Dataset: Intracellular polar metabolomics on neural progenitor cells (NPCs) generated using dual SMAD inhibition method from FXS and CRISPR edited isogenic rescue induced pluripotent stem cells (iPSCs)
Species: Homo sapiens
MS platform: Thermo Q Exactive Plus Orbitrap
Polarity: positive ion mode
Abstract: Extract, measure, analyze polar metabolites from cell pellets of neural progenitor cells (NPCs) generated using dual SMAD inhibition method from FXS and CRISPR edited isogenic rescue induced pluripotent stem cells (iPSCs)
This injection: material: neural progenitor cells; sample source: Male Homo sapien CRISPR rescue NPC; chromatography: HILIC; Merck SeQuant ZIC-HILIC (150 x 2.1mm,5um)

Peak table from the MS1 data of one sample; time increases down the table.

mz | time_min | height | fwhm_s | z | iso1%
74.409 | 2.81 | 9.2e4 | 27 | - | -
246.097 | 2.81 | 8.1e4 | 9 | - | -
151.096 | 2.83 | 7.0e5 | 19 | - | -
74.061 | 2.83 | 3.7e5 | 198 | - | -
219.105 | 2.83 | 1.9e5 | 101 | - | -
123.085 | 2.85 | 5.0e5 | 183 | - | -
541.261 | 2.85 | 3.2e5 | 57 | - | -
213.160 | 2.85 | 1.1e5 | 16 | - | -
284.331 | 2.85 | 1.0e5 | 23 | - | -
178.086 | 2.85 | 9.3e4 | 14 | - | -
717.365 | 2.85 | 9.1e4 | 9 | - | -
144.982 | 2.88 | 5.9e5 | 40 | - | -
372.222 | 2.88 | 4.3e5 | 50 | - | -
330.315 | 2.88 | 1.1e5 | 17 | - | -
335.130 | 2.88 | 1.1e5 | 14 | - | -
298.096 | 2.90 | 4.7e5 | 19 | - | -
407.167 | 2.90 | 1.3e5 | 56 | - | -
206.139 | 2.90 | 1.2e5 | 17 | - | -
498.239 | 2.90 | 1.1e5 | 54 | - | -
126.091 | 2.90 | 1.0e5 | 21 | - | -
383.217 | 2.90 | 8.7e4 | 19 | - | -
785.588 | 2.90 | 6.5e4 | 13 | - | -
453.209 | 2.93 | 7.0e5 | 64 | - | -
91.055 | 2.93 | 5.7e5 | 36 | - | -
328.196 | 2.93 | 4.6e5 | 24 | - | -
298.186 | 2.93 | 3.4e5 | 33 | - | -
342.212 | 2.93 | 3.1e5 | 57 | - | -
386.238 | 2.93 | 2.8e5 | 56 | - | -
393.152 | 2.93 | 2.5e5 | 44 | - | -
437.178 | 2.93 | 2.2e5 | 24 | - | -
349.183 | 2.93 | 2.0e5 | 30 | - | -
371.227 | 2.93 | 1.9e5 | 23 | - | -
410.186 | 2.93 | 1.7e5 | 60 | - | -
178.114 | 2.93 | 1.6e5 | 24 | - | -
254.159 | 2.93 | 1.4e5 | 31 | - | -
275.089 | 2.93 | 1.2e5 | 97 | - | -
393.209 | 2.93 | 1.1e5 | 31 | - | -
467.188 | 2.93 | 1.1e5 | 84 | - | -
673.339 | 2.93 | 9.7e4 | 46 | - | -
116.107 | 2.93 | 9.2e4 | 9 | - | -
